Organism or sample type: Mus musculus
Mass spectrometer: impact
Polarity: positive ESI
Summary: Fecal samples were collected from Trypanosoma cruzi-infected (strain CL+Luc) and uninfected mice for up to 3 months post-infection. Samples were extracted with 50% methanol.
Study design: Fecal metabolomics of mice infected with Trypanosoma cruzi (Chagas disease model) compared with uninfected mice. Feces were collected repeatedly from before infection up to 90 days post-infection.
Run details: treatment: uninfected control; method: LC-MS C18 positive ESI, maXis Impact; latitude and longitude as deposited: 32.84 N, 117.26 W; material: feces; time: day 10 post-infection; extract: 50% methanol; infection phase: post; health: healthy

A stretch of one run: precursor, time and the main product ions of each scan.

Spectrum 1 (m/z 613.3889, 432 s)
613.3861:100 577.3776:25 577.8803:18 131.0742:15 578.3809:6 103.0810:3 578.8841:3 117.0955:2 201.1003:2 175.1382:2 230.1196:2 609.3939:1 610.3862:1 611.3886:1 189.1141:1 288.1631:1 133.0933:1 109.1079:1 403.2294:1 501.3090:1 181.0854:1 577.2897:1 345.1887:1 247.1614:1

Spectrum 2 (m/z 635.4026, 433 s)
635.4007:100 357.2347:48 339.2242:33 375.2440:26 599.3908:20 599.8934:15 131.0756:12 353.2029:7 358.2381:6 600.3941:5 175.1370:3 321.2122:3 340.2274:3 103.0804:2 355.2184:2 335.1932:2 633.4446:2 633.3854:2 632.4473:2 230.1238:2 332.0956:2 600.8938:2 189.1145:2 632.3885:2 117.0956:2 89.0659:2 354.2055:2

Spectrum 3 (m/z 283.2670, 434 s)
135.1223:100 83.0919:87 107.0914:83 121.1059:77 93.0760:77 149.1371:76 97.1073:74 95.0913:72 81.0758:62 97.0712:59 109.1060:44 139.1174:44 163.1541:43 69.0770:40 111.0861:38 125.1014:28 177.1703:26 153.1333:25 167.1476:25 111.1223:24 247.2483:21 79.0609:20 83.0557:18 91.0595:18 191.1826:16 85.1085:14 167.1129:13 123.1209:11

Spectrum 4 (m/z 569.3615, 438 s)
569.3613:100 533.3516:7 533.8528:4 131.0758:3 540.3583:2 361.1870:2 534.3513:2 117.0964:1 175.1362:1 535.3073:1 540.8580:1 259.1413:1 419.2242:1 233.1772:1 201.0999:1 99.0878:1 230.1192:1 313.2001:1 165.0979:1 303.1456:1 255.1609:1 142.9433:1 133.0812:1

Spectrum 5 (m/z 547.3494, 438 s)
547.3488:100 511.3379:13 511.8396:8 131.0760:4 512.3345:3 294.1174:3 117.0977:2 545.3579:2 322.1063:2 518.8477:2 175.1385:1 518.3304:1 433.2382:1 505.3245:1 236.0777:1 103.0445:1 99.0866:1 362.1426:1 317.1623:1 375.2027:1 201.0988:1 115.0812:1 132.0797:1 501.2965:1 103.0826:1 545.2952:1 491.2883:1 403.2286:1

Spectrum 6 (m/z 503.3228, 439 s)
503.3221:100 467.3115:44 467.8137:29 468.3129:9 131.0755:8 201.1009:5 501.3597:3 468.8087:3 500.3835:3 501.3177:2 230.1219:2 117.0943:2 447.2962:2 501.2692:1

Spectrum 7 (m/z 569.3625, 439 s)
569.3610:100 533.3506:4 117.0964:3 540.3599:2 361.1872:2 533.8477:2 175.1368:2 419.2260:1 540.8590:1 131.0759:1 477.2698:1 534.3625:1 535.3140:1 303.1446:1 103.0424:1 429.2799:1 87.0498:1 233.1751:1 142.9428:1 389.2504:1 99.0859:1 478.2677:1 362.1919:1 255.1609:1 291.2185:1 313.1999:1 322.1110:1 331.2109:1

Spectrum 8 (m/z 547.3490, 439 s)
547.3484:100 511.3364:6 117.0953:3 511.8383:3 518.3466:2 131.0747:2 523.3353:2 236.0789:2 518.8506:2 294.1189:1 491.2869:1 175.1369:1 519.3489:1 433.2385:1 512.3339:1 375.1989:1 322.1103:1 103.0426:1 505.3275:1 317.1538:1 362.1411:1 545.3365:1 157.1254:1 255.1604:1 99.0864:1 434.2458:1 371.2453:1 487.3210:1

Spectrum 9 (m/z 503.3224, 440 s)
503.3222:100 467.3120:41 467.8124:30 468.3138:6 131.0748:6 122.0305:3 501.3499:2 500.3821:2 501.3896:2 174.0964:2 230.1218:2 103.0814:2 164.0423:1 259.1396:1 117.0944:1 201.1030:1 447.2955:1 403.2378:1 159.1221:1

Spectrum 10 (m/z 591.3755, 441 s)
591.3749:100 555.3645:5 131.0750:4 555.8647:4 117.0957:2 589.4055:2 556.3725:2 562.3657:2 463.2562:2 589.3740:2 175.1387:1 579.3395:1 563.3779:1 87.0493:1 522.3009:1 233.1759:1 562.8639:1 289.1244:1 347.1665:1 371.2442:1 277.2191:1 455.3448:1 589.3304:1 115.0813:1 521.3044:1 556.8673:1 255.1612:1 121.1082:1

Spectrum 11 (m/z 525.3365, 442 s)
525.3358:100 489.3249:7 496.3368:4 117.0966:3 489.8276:3 175.1380:2 490.3264:2 455.3333:2 131.0781:2 496.8285:2 447.2581:2 389.2574:2 505.3202:1 184.0781:1 389.2199:1 497.3287:1 99.0871:1 103.0465:1 233.1783:1 115.0832:1 383.1828:1 461.3483:1 447.3000:1 506.3126:1 255.1624:1 142.9435:1

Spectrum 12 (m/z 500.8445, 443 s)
467.3123:100 467.8143:41 131.0751:13 468.3133:9 230.1234:8 498.3625:8 194.1113:7 201.1021:6 345.1893:4 259.1383:4 174.0940:4 117.0934:4 181.0826:4 389.2521:4 468.8161:3 313.2014:3 327.1817:3 103.0835:3 497.3513:3

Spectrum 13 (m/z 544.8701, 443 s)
117.0963:100 511.3294:99 518.3405:73 375.2090:67 543.3375:61 505.3187:58 511.8371:53 518.8557:43 523.3394:43 491.2774:42 433.2459:42 519.3446:40 313.2023:38 322.1118:38 175.1392:37 498.4915:34 376.2052:33 317.1642:33 429.2823:32 103.0449:32 294.1163:30 99.0881:30 451.4932:30 541.3419:28 371.2483:26 233.1790:24 331.2138:23 87.0497:22

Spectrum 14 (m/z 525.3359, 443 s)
525.3347:100 496.3349:6 489.3276:3 117.0965:3 331.1754:2 496.8414:2 505.3025:2 489.8286:2 389.2175:1 447.2596:1 487.3326:1 497.3341:1 175.1356:1 447.3005:1 117.0596:1 131.0735:1 490.3166:1 99.0875:1 455.3354:1 142.9410:1 184.0798:1 371.2437:1 215.1830:1 157.1285:1 147.1215:1 523.3323:1

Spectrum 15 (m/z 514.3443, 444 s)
511.3030:100 447.2581:94 505.3073:57 512.3057:51 389.2185:37 117.0945:36 389.2511:30 117.0583:27 475.2912:26 226.1113:26 115.0800:24 331.1781:22 511.7940:22 499.3412:21

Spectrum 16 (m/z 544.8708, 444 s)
511.8359:100 511.3369:87 498.5018:78 103.0452:66 505.3274:66 131.0766:62 175.1386:53 518.3431:52 375.1984:49 451.4975:47 433.2426:43 491.2884:38 317.1595:33 543.3100:33 115.0787:31 294.1188:30 157.1286:29 523.3314:29 345.2421:29 373.2434:27

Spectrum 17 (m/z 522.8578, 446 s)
496.3311:100 496.8379:46 117.0605:40 505.2933:39 447.2607:37 389.2213:36 489.3320:35 117.0970:30 175.1361:27 131.0761:21 506.3438:20 371.2122:19 521.3514:19 331.1737:18 193.1168:18 371.2438:18 520.3658:18 331.2057:17 521.3058:17 81.0375:16 489.8309:16

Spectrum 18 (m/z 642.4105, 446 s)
642.4082:100 606.4019:23 131.0757:17 469.3679:16 606.9034:11 165.0963:9 607.3979:4 346.2723:3 470.3708:3 189.1160:2 321.2474:2 259.1429:2 639.4913:2 103.0823:2 357.2285:2 166.1012:2 339.2189:2 639.3489:2 375.2445:2 175.1378:2 279.2368:2 230.1191:1 132.0779:1 199.0275:1 117.0971:1 99.0868:1 133.0932:1 239.1529:1

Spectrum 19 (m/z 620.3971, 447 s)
620.3964:100 584.3864:27 584.8870:17 131.0753:12 585.3922:7 103.0809:3 117.0970:2 617.4368:2 230.1230:2 133.0913:2 175.1393:1 321.2428:1 585.8885:1 618.4394:1 617.3671:1 201.0997:1 353.2019:1 555.3632:1 371.2083:1 385.2358:1 99.0858:1 540.0073:1 277.2173:1 327.1818:1 555.8724:1 288.1618:1 189.1163:1 195.1272:1

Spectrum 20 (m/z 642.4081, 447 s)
642.4087:100 606.3970:16 606.9001:15 131.0753:10 469.3698:10 165.0963:7 607.4020:7 117.0964:3 607.9029:3 470.3686:2 321.2446:2 639.3506:2 346.2773:2 230.1230:2 639.4081:2 175.1375:1 279.2409:1 343.2239:1 259.1428:1 233.1819:1 89.0670:1 202.1102:1 199.0251:1 565.3144:1 357.2320:1 189.1165:1 403.2335:1 132.0787:1

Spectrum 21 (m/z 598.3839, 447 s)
598.3815:100 562.3722:27 562.8730:14 131.0753:12 563.3760:6 103.0812:3 117.0956:2 175.1384:2 132.0799:1 595.3614:1 95.0932:1 563.8761:1 279.2312:1 259.1418:1 403.2368:1 595.2919:1 189.1164:1 533.8511:1 193.1179:1 533.3465:1 133.0898:1 230.1206:1

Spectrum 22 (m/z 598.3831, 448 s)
598.3828:100 562.3732:21 562.8741:12 131.0757:11 563.3745:4 117.0979:2 563.8765:2 175.1421:1 103.0818:1 294.1261:1 189.1172:1 201.0996:1 477.2687:1 133.0892:1 233.1812:1 230.1194:1 103.0444:1 135.1211:1 533.3498:1 121.1038:1 595.2786:1 259.1374:1 279.2342:1 569.3752:1 419.2281:1 385.2218:1 596.2944:1 164.9268:1

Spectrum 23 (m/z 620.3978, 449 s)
620.3955:100 584.3839:12 584.8890:7 131.0753:6 585.3857:3 353.2006:2 617.4387:2 175.1378:2 591.4004:1 117.0966:1 371.2157:1 591.8976:1 617.3726:1 132.0809:1 259.1462:1 103.0441:1 186.1313:1 463.2433:1 81.0395:1 585.8818:1 327.1835:1 618.4346:1 157.1266:1 385.2185:1 584.8181:1

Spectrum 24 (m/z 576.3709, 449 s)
576.3689:100 540.3582:23 540.8615:13 131.0746:11 541.3595:5 117.0968:3 230.1233:3 541.8663:3 103.0798:2 259.1455:1 357.2453:1 288.1645:1 540.2717:1 223.1327:1 89.0662:1 574.3611:1 327.1830:1 161.1225:1 443.2655:1 201.0992:1

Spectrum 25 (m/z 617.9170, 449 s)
584.3801:100 584.8852:74 131.0755:45 117.0961:21 175.1362:17 585.3861:16 591.3956:16 103.0458:14 614.3908:14 103.0806:13 615.3738:10 157.1276:9 614.8943:9 230.1241:9 616.3908:9 591.9042:9 615.4326:8 614.4373:8 118.0990:7 201.1028:7 233.1842:6 294.1177:6 347.1690:6 322.1121:6 521.3073:6

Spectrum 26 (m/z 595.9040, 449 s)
562.3721:100 131.0756:56 562.8727:54 117.0966:31 563.3792:25 594.2810:23 175.1391:23 569.3806:16 594.3564:15 569.8816:13 151.0823:12 103.0808:12 477.2916:9 132.0797:9 103.0451:9 291.2163:8 535.3140:8 361.1789:8 189.1151:8 371.2435:7 592.9014:7 186.1280:7 385.2264:7 429.2910:7 313.1992:7

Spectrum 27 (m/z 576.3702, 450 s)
576.3683:100 540.3569:17 540.8620:10 131.0745:7 117.0972:5 541.3619:4 103.0803:2 175.1379:2 573.3427:2 201.1010:1 547.3608:1 103.0434:1 433.2452:1 81.0362:1 233.1740:1 181.0898:1 132.0801:1 291.2298:1 99.0857:1 230.1207:1 547.8666:1 491.2855:1 505.3358:1 511.3307:1 357.2424:1

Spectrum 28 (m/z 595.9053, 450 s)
562.3729:100 562.8740:71 131.0756:49 117.0958:48 175.1382:43 569.3802:32 594.2808:23 233.1800:20 361.1856:16 569.8830:16 594.3434:13 477.2714:13 592.3981:11 205.1131:11 563.3754:11 103.0452:10 303.1497:10 255.1557:10 593.3568:9 594.3843:9 535.3099:8 462.2726:8 147.0709:8 87.0506:8 99.0873:7 592.8679:7

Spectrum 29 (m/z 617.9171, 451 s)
584.3852:100 117.0968:77 131.0753:73 584.8871:64 175.1391:63 591.3926:56 614.4126:52 585.3885:36 614.9159:35 405.2130:30 313.2000:28 615.4286:27 579.3376:26 616.3407:25 331.2101:23 463.2483:22 233.1798:22 103.0446:22 591.8910:21 230.1205:20 389.2542:19 289.1284:19 321.2433:17 108.0924:16 231.1150:16 521.2919:16 347.1748:16

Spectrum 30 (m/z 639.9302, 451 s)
636.4219:100 117.0976:69 636.9274:60 606.3958:55 613.4056:42 175.1366:39 613.9106:34 165.0946:32 131.0756:31 606.8868:30 333.1612:23 99.0870:22 637.4231:22 638.3472:20 607.4097:19 565.3149:18 449.2333:18 233.1768:18 607.3674:17 635.9255:16 623.3655:15 313.2001:14 291.2181:14 637.3640:14 87.0519:13 391.1914:12 371.2451:12 173.1245:11

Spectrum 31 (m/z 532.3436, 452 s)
532.3431:100 496.3327:48 496.8381:26 497.3352:9 131.0756:7 497.8368:2 496.2500:2 117.0964:2 230.1218:2 313.2059:2 385.2268:1

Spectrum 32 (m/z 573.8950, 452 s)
540.3602:100 117.0959:76 175.1383:53 572.3361:52 131.0765:46 547.3697:46 294.1154:41 540.8629:39 108.0921:38 103.0439:36 389.2535:33 547.8709:31 375.2044:29 322.1093:27 233.1806:27 157.1263:26 433.2429:24 99.0861:24 255.1614:22 487.3278:19 549.3320:19 491.2870:18 317.1576:17 331.2166:15 291.2255:14 554.2902:13 541.3623:13 571.3928:13

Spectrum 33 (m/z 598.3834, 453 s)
598.3827:100 175.1384:3 117.0960:3 569.3775:3 569.8782:2 103.0443:2 562.3698:2 593.3476:1 419.2292:1 313.2025:1 361.1882:1 535.3107:1 595.4523:1 477.2733:1 303.1449:1 562.8747:1 389.2564:1 570.3889:1 447.2945:1 131.0751:1 596.4605:1 87.0492:1 371.2451:1 595.2858:1 429.2827:1 99.0853:1 563.3741:1

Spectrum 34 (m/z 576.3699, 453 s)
576.3693:100 117.0978:2 540.3597:2 175.1372:2 547.3701:2 433.2440:2 375.2061:1 491.2877:1 547.8718:1 317.1613:1 540.8591:1 131.0742:1 99.0865:1 103.0451:1 549.3248:1 157.1089:1 233.1824:1 157.1289:1 541.3645:1 573.3638:1 313.2058:1 389.2509:1 371.2455:1 548.3684:1

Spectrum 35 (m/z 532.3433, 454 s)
532.3431:100 496.3331:43 496.8366:20 497.3338:10 131.0753:7 497.8377:3 117.0963:2 201.1035:2 230.1225:2 461.2708:1

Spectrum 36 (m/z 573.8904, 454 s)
547.3684:100 117.0956:75 540.3570:66 175.1378:64 491.2853:60 547.8712:49 103.0438:47 549.3276:42 131.0763:42 389.2560:42 233.1789:41 433.2447:37 294.1170:36 375.2030:35 87.0507:34 115.0808:32 108.0909:29 540.8640:29 376.2057:28 572.3442:26 99.0856:25 317.1608:24 313.2042:22 570.3848:22 176.1425:20 550.3268:20 429.2825:20 492.2859:20

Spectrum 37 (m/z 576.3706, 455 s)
576.3698:100 547.3686:3 117.0959:2 547.8696:2 175.1389:2 433.2419:2 375.2028:2 540.3587:2 549.3286:1 103.0452:1 491.2777:1 131.0750:1 389.2578:1 317.1577:1 313.2029:1 540.8619:1 99.0851:1 541.3641:1 233.1788:1 157.1274:1 573.3633:1 371.2445:1 447.2943:1 492.2853:1 548.3614:1 434.2419:1 574.3687:1 276.0681:1

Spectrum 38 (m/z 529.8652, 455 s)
496.3320:100 496.8361:54 131.0763:20 497.3317:13 103.0830:9 403.2270:4 389.2535:4 447.2899:4 117.0948:4 174.0966:3 87.0501:3 201.0977:3 175.1400:3

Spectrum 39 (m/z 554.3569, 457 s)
554.3564:100 525.3561:4 525.8541:3 117.0960:3 518.3441:2 518.8485:2 447.2607:2 131.0744:1 389.2160:1 175.1385:1 487.3246:1 505.3062:1 117.0603:1 175.1021:1 389.2551:1 313.2012:1 371.2528:1 331.1759:1 87.0480:1 177.1383:1 551.3488:1 115.0808:1 495.3361:1 390.2158:1 255.1587:1 186.1312:1 108.0898:1

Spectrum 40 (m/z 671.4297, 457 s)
671.4305:100 131.0760:26 635.4225:16 635.9208:15 636.4220:5 132.0801:3 117.0950:3 636.9162:2 385.2231:2 103.0792:2 233.1731:2 667.8990:2 669.3983:2 247.1583:2 279.2397:2 193.1179:1 175.1395:1 327.1783:1 261.2242:1 89.0671:1 668.4310:1 305.2005:1

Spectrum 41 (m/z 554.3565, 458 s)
554.3565:100 525.3539:6 525.8575:4 505.3016:3 389.2190:2 447.2616:2 117.0968:2 175.1385:1 518.3448:1 313.2010:1 331.1774:1 526.3593:1 87.0506:1 389.2586:1 506.3050:1 117.0609:1 518.8469:1 131.0767:1 390.2127:1 551.3538:1 448.2666:1 331.2144:1 487.3281:1 255.1603:1 115.0824:1 89.0667:1 191.1140:1 390.2658:1

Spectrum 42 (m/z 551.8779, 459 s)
525.3575:100 525.8506:79 117.0956:53 447.2624:47 518.3476:35 389.2145:34 331.1793:31 505.2999:27 526.3612:26 117.0596:24 389.2480:21 175.1348:20 131.0739:19 99.0865:18 448.2640:16 252.1337:15 233.1761:14 514.3274:14 273.1745:13 255.1546:12 371.2421:12 506.2992:12 87.0505:11 518.8598:11 133.1055:11 108.0885:11 517.2810:11 81.0378:10

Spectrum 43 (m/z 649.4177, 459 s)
649.4173:100 131.0757:23 613.4072:22 613.9107:14 614.4081:6 103.0815:4 132.0772:2 647.3950:2 645.8810:2 117.0945:2 175.1376:2 189.1146:2 646.3891:2 614.9093:2 647.4387:2 612.4159:1 247.1608:1 646.4698:1 255.1568:1 259.1399:1 613.3344:1 584.3888:1 623.3937:1 327.1847:1 103.0491:1 443.2624:1

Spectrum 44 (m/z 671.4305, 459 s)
671.4304:100 635.9238:13 131.0751:12 635.4183:11 636.4277:4 175.1382:3 279.2333:3 103.0811:2 117.0959:2 193.1182:2 132.0780:2 259.1437:1 371.2412:1 133.0903:1 668.4125:1 313.1985:1 109.1076:1 403.2418:1 636.9018:1

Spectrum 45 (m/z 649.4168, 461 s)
649.4171:100 335.2603:15 613.9072:10 613.4054:10 131.0761:9 117.0969:6 614.4111:4 175.1387:3 647.4547:2 103.0802:2 336.2643:2 189.1212:2 447.2941:1 313.2059:1 234.1813:1 647.4106:1 621.4146:1 620.9055:1 133.0941:1 193.1183:1 645.8773:1 519.2982:1 375.2440:1 371.2474:1 403.2233:1 463.2594:1

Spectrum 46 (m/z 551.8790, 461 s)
525.3510:100 525.8557:89 389.2188:55 447.2562:54 518.3413:43 117.0961:42 505.3047:41 99.0855:34 117.0610:30 331.1763:27 175.1028:26 233.1769:25 545.3713:25 175.1376:20 87.0509:19 448.2763:19 487.3168:18 157.1057:17 131.0771:15

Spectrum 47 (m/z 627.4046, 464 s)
627.4037:100 117.0960:3 175.1377:3 598.3988:2 535.3094:2 591.3893:2 131.0770:2 598.9032:1 591.8926:1 233.1798:1 593.3481:1 313.2070:1 361.1868:1 419.2311:1 447.2950:1 147.0704:1 87.0504:1 599.4047:1 592.4055:1 103.0446:1 389.2502:1 477.2764:1 186.1289:1 303.1426:1 205.1130:1 157.1093:1 99.0851:1 545.3669:1

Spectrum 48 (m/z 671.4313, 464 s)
671.4307:100 117.0968:5 175.1384:4 449.2385:2 103.0449:2 233.1811:2 348.2906:2 642.4337:2 642.9223:2 565.3172:2 623.3679:2 131.0754:2 333.1571:2 507.2769:2 157.1086:2 313.2032:2 635.4225:1 389.2506:1 391.1968:1 643.4239:1 669.4028:1 87.0488:1 635.9172:1 635.3944:1 331.2141:1 349.2920:1 235.1229:1 390.2640:1

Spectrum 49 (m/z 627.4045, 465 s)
627.4033:100 117.0962:4 598.4017:3 175.1377:2 419.2301:2 389.2535:2 598.9038:2 591.3906:1 593.3506:1 233.1776:1 535.3111:1 361.1852:1 103.0448:1 591.8994:1 303.1437:1 477.2710:1 131.0765:1 313.2020:1 87.0486:1 157.1256:1 99.0860:1 331.2127:1 371.2408:1 215.1494:1 186.1302:1

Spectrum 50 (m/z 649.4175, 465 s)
649.4171:100 117.0964:4 175.1375:3 637.3794:2 463.2546:2 335.2586:2 620.4144:2 347.1728:2 521.2936:2 157.1078:2 620.9135:2 405.2186:1 613.4090:1 103.0437:1 389.2524:1 131.0742:1 471.3767:1 233.1813:1 647.4294:1 186.1275:1 447.2930:1 621.4164:1 157.1280:1 115.0818:1 331.2115:1 371.2425:1 579.3366:1 646.4789:1

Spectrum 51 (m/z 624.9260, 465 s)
622.0327:100 117.0969:86 175.1375:60 103.0437:44 598.3967:37 598.8977:36 419.2251:35 535.3109:35 591.3970:34 361.1861:32 477.2691:25 233.1783:24 447.2937:22 621.4149:22 108.0907:21 157.1260:21 131.0753:21 157.1083:20 99.0862:19 593.3522:19 313.2022:19 591.8972:18 147.0681:17 623.0360:17 205.1118:16 594.3540:15 331.2144:15 303.1457:15
